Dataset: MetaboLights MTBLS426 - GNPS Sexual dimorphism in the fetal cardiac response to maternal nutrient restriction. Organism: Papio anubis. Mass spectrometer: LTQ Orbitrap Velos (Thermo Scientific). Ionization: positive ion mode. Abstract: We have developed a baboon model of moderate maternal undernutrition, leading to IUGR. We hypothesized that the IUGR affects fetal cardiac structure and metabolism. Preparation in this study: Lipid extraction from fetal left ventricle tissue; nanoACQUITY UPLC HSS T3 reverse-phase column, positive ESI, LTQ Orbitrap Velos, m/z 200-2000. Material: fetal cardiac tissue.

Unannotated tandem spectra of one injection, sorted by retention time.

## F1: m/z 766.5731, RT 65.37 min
major, > 25 %: m/z 184.002; 625.587
minor, ≤ 25 %: m/z 480.493; 526.372; 641.715; 642.760; 706.671; 707.596

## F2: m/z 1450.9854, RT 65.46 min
major, > 25 %: m/z 274.969; 575.503
minor, ≤ 25 %: m/z 95.085; 109.101; 121.100; 123.116; 146.054; 176.992; 195.002; 256.959; 333.952; 341.108; 349.434; 479.528; 483.780; 576.507; 601.519; 602.521; 650.615; 667.705; 827.378; 888.355; 1339.744

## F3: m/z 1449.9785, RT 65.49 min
major, > 25 %: m/z 575.564; 601.617; 849.526; 875.582
minor, ≤ 25 %: m/z 549.309; 573.558; 577.657; 599.648; 603.749; 831.677; 847.710; 850.598; 851.642; 857.657; 873.602; 876.595; 877.745

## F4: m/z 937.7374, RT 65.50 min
major, > 25 %: m/z 639.488; 877.702; 919.737
minor, ≤ 25 %: m/z 237.040; 238.027; 591.651; 592.641; 637.397; 638.693; 640.624; 818.614; 859.721; 878.717; 895.610; 918.934; 920.852

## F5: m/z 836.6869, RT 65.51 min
major, > 25 %: m/z 654.615; 778.608
minor, ≤ 25 %: m/z 146.982; 184.073; 614.623; 632.634

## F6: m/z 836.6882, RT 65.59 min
major, > 25 %: m/z 183.977; 549.672; 563.667; 565.665; 651.670; 777.716; 819.789
minor, ≤ 25 %: m/z 177.162; 203.164; 231.067; 341.405; 389.374; 420.270; 447.474; 448.397; 474.458; 489.518; 491.573; 521.522; 523.628; 535.692; 537.477; 545.565; 551.685; 577.621; 591.572; 593.606; 613.709; 653.682; 695.767; 749.773; 776.732; 818.157; 818.859; 827.813

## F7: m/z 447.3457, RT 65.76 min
major, > 25 %: m/z 85.063; 141.065; 289.129; 307.170
minor, ≤ 25 %: m/z 99.044; 148.941; 287.887; 429.401; 430.972

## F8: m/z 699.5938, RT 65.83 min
major, > 25 %: m/z 357.304; 429.355; 681.637
minor, ≤ 25 %: m/z 269.306; 375.318; 385.323; 447.384

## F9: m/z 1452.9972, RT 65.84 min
major, > 25 %: m/z 599.734; 600.587; 601.675; 602.737; 850.649; 851.764; 875.656; 876.691; 877.688; 1435.240
minor, ≤ 25 %: m/z 575.775; 576.591; 578.540; 728.816; 757.716; 768.549; 774.717; 826.096; 836.571; 844.850; 852.762; 853.675; 858.863; 860.747; 874.764; 878.724; 880.951; 938.727; 1016.786; 1154.884; 1201.054; 1321.471; 1336.145; 1418.219; 1421.054; 1434.342

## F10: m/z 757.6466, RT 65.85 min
major, > 25 %: m/z 183.989; 698.656; 699.648; 739.770
minor, ≤ 25 %: m/z 185.086; 294.351; 365.320; 366.368; 392.302; 393.470; 419.270; 420.384; 464.410; 473.529; 491.312; 497.553; 501.414; 553.551; 574.473; 582.838; 616.837; 634.765; 671.754; 697.517; 721.803; 729.800; 740.773; 748.211

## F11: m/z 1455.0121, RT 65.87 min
major, > 25 %: m/z 601.693; 602.610
minor, ≤ 25 %: m/z 525.512; 577.744; 582.757; 599.755; 603.895; 679.659; 783.963; 838.206; 854.709; 882.855; 900.914; 1018.821; 1092.787; 1117.938; 1203.317; 1223.045; 1357.094; 1394.638; 1436.153; 1437.327

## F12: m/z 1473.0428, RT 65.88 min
major, > 25 %: m/z 599.618; 600.567; 873.567; 874.692
minor, ≤ 25 %: m/z 855.608; 856.603; 1455.221

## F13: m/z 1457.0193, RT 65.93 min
major, > 25 %: m/z 600.958; 601.726; 602.633; 603.693; 604.669; 855.626; 857.686; 858.646; 873.586; 874.593; 1215.877; 1439.246
minor, ≤ 25 %: m/z 340.416; 595.457; 599.698; 617.964; 738.489; 759.613; 762.794; 811.818; 823.368; 829.674; 856.758; 876.659; 896.409; 909.661; 1097.103; 1191.771; 1232.404; 1326.565; 1333.207; 1349.029; 1387.282; 1400.210; 1422.122; 1438.536

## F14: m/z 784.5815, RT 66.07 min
major, > 25 %: m/z 184.000
minor, ≤ 25 %: m/z 185.009; 392.355; 439.454; 483.539; 600.668; 651.640; 724.643; 725.663; 766.838; 767.830

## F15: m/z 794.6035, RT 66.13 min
major, > 25 %: m/z 183.963; 653.625; 735.620
minor, ≤ 25 %: m/z 184.954; 508.512; 526.488; 651.808; 652.664; 734.666

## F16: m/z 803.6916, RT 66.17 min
major, > 25 %: m/z 184.014
minor, ≤ 25 %: m/z 185.013; 186.013; 662.728; 784.876; 785.841

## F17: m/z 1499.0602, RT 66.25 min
major, > 25 %: m/z 873.669; 874.709; 879.682; 880.693; 897.631; 898.713; 899.779; 900.760
minor, ≤ 25 %: m/z 599.703; 600.779; 601.687; 602.545; 623.766; 624.630; 625.685; 626.850; 652.788; 743.787; 750.949; 846.630; 855.303; 875.696; 876.753; 881.681; 882.627; 896.568; 902.768; 1162.837; 1209.317; 1217.720; 1218.948; 1247.049; 1439.429; 1442.396; 1461.803; 1481.739

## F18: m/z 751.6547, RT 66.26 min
major, > 25 %: m/z 184.073; 185.077
minor, ≤ 25 %: m/z 91.054; 95.086; 109.102; 119.086; 133.101; 146.982; 186.078; 187.080; 203.179; 213.990; 233.962; 264.010; 292.300; 350.829; 361.274; 362.276; 387.287; 388.292; 390.277; 391.286; 471.849; 568.508; 627.587; 737.670

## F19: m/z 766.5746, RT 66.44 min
major, > 25 %: m/z 184.035; 625.629
minor, ≤ 25 %: m/z 480.471; 481.528; 526.442; 641.753; 707.613; 723.720; 748.835; 749.694

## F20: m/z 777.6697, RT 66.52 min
major, > 25 %: m/z 183.994; 385.302; 386.333; 392.331; 393.330; 653.746; 654.750; 759.678
minor, ≤ 25 %: m/z 185.034; 186.047; 388.401; 390.263; 391.282; 414.477; 504.519; 509.462; 578.418; 592.813; 636.727; 652.700; 717.746; 719.487; 734.725; 741.968; 748.854; 760.764; 769.077

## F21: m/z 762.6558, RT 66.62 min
major, > 25 %: m/z 184.073
minor, ≤ 25 %: m/z 95.085; 109.101; 121.101; 125.000; 127.112; 135.117; 185.077; 186.078; 263.237; 265.253; 463.379; 465.394; 491.410; 575.504; 601.520

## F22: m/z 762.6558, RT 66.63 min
major, > 25 %: m/z 184.050; 463.502; 465.521; 491.548; 547.633; 573.646; 575.645; 601.655; 745.775
minor, ≤ 25 %: m/z 185.027; 186.038; 263.229; 437.508; 489.500; 517.546; 519.569; 521.615; 602.301; 621.761; 629.694; 727.856

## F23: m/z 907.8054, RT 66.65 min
major, > 25 %: m/z 577.759; 625.652; 634.805; 790.856; 847.661; 872.291; 872.940; 889.345; 890.084
minor, ≤ 25 %: m/z 238.042; 339.396; 355.133; 356.149; 429.204; 430.142; 463.425; 575.598; 576.697; 578.554; 579.653; 585.633; 602.816; 603.703; 608.762; 611.584; 623.749; 624.678; 627.712; 633.637; 651.691; 669.539; 766.962; 823.757; 849.812; 854.849; 890.857

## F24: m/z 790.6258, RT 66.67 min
major, > 25 %: m/z 183.989
minor, ≤ 25 %: m/z 184.996; 185.964; 605.647; 649.650; 731.679; 747.613; 772.750

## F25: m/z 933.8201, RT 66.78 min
major, > 25 %: m/z 633.763; 634.873; 816.868; 873.831; 898.995; 902.005; 915.128; 915.937; 916.949
minor, ≤ 25 %: m/z 526.663; 574.772; 575.769; 577.621; 580.787; 602.823; 603.717; 606.790; 622.717; 631.704; 633.076; 635.570; 641.651; 649.789; 651.747; 660.655; 674.629; 802.927; 815.693; 817.899; 843.968; 858.018; 869.853; 874.634; 880.923; 896.986; 898.118

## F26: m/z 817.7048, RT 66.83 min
major, > 25 %: m/z 184.038
minor, ≤ 25 %: m/z 185.051; 186.015; 799.886

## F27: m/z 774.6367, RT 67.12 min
major, > 25 %: m/z 184.026
minor, ≤ 25 %: m/z 185.004; 339.208; 385.401; 390.356; 505.553; 506.523; 633.750; 731.658; 755.788; 756.849

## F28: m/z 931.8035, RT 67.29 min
major, > 25 %: m/z 184.073
minor, ≤ 25 %: m/z 122.941; 159.191; 253.122; 260.165; 268.119; 334.185; 412.948; 476.383; 630.396; 633.396; 788.072

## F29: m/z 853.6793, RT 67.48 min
major, > 25 %: m/z 712.829; 794.627
minor, ≤ 25 %: m/z 184.008; 185.128; 534.626; 541.618; 552.690; 555.448; 566.640; 570.622; 579.619; 580.640; 582.587; 586.734; 593.749; 595.460; 596.629; 597.572; 598.594; 599.430; 670.844; 711.939; 768.160; 793.182; 795.728; 809.873; 810.782; 835.136; 835.965; 836.826; 844.724

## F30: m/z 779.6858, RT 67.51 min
major, > 25 %: m/z 654.733; 655.698
minor, ≤ 25 %: m/z 388.369; 392.310; 393.315; 506.472; 551.575; 552.637; 597.591; 638.706; 656.665; 720.632; 721.576; 744.740; 761.750; 762.710

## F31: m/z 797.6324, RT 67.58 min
major, > 25 %: m/z 184.073; 197.081; 797.634
minor, ≤ 25 %: m/z 125.000; 146.982; 185.077; 198.084; 264.268; 614.625

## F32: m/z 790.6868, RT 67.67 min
major, > 25 %: m/z 519.556; 547.579; 773.746
minor, ≤ 25 %: m/z 184.042; 185.008; 491.519; 493.546; 545.560; 549.581; 573.624; 575.617; 601.611; 605.644; 649.651; 747.574; 755.764

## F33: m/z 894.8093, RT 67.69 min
major, > 25 %: m/z 549.631; 577.579; 578.624; 579.689; 593.701; 594.691; 595.651; 613.577; 620.665; 621.634; 639.670; 836.786; 877.829
minor, ≤ 25 %: m/z 183.990; 293.222; 319.251; 551.661; 567.582; 591.531; 592.709; 597.552; 603.666; 605.982; 606.768; 607.713; 611.608; 615.587; 617.578; 619.717; 667.655; 709.833; 809.741; 834.777; 835.741; 859.943; 877.015

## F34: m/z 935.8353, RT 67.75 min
major, > 25 %: m/z 623.629; 624.656; 875.798; 918.955
minor, ≤ 25 %: m/z 311.307; 570.624; 589.693; 590.654; 606.834; 625.786; 633.617; 634.719; 636.659; 650.687; 651.687; 653.666; 655.018; 661.656; 662.716; 683.622; 876.681; 877.643; 900.181; 900.979; 903.933; 917.187; 918.231

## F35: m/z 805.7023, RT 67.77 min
major, > 25 %: m/z 184.031; 745.697; 746.633; 747.623; 788.781
minor, ≤ 25 %: m/z 185.131; 186.110; 478.478; 506.480; 521.878; 531.591; 532.578; 548.669; 549.645; 552.340; 577.753; 578.667; 603.807; 604.670; 605.655; 606.687; 620.832; 621.714; 622.643; 623.691; 664.787; 680.782; 681.812; 761.769; 763.834; 775.679; 776.309; 786.894; 787.940; 796.078; 797.059

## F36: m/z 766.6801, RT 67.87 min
major, > 25 %: m/z 184.035; 492.551; 493.551; 578.698; 579.691; 625.660
minor, ≤ 25 %: m/z 463.505; 464.508; 465.527; 466.531; 467.507; 468.519; 480.484; 491.518; 494.564; 495.585; 521.608; 522.642; 523.606; 526.461; 549.665; 550.629; 551.647; 576.655; 577.672; 603.665; 604.707; 605.704; 641.861; 706.884; 707.691; 723.737; 748.921; 749.817

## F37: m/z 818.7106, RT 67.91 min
major, > 25 %: m/z 184.073
minor, ≤ 25 %: m/z 125.000; 185.077; 186.078; 520.444; 521.447

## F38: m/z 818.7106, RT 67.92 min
major, > 25 %: m/z 183.987; 184.991; 520.537; 521.514; 546.570; 547.553; 575.571; 800.871; 801.830
minor, ≤ 25 %: m/z 186.003; 518.491; 519.515; 522.454; 523.578; 545.574; 548.578; 549.580; 573.570; 574.587; 576.615; 577.683; 600.618; 601.697; 602.680; 603.734; 633.774; 677.753; 759.633; 783.813; 800.165

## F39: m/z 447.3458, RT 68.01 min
major, > 25 %: m/z 85.067; 141.079; 289.151; 307.252
minor, ≤ 25 %: m/z 99.061; 149.006; 166.961; 287.916

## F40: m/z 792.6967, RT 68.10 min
major, > 25 %: m/z 577.618; 651.673
minor, ≤ 25 %: m/z 184.008; 491.560; 492.531; 493.548; 494.564; 495.574; 496.585; 517.548; 518.551; 519.552; 520.606; 521.567; 546.694; 547.617; 548.654; 549.644; 550.663; 551.612; 575.683; 576.631; 578.667; 579.682; 603.686; 604.687; 605.690; 733.701; 749.633; 757.818; 774.821; 775.822
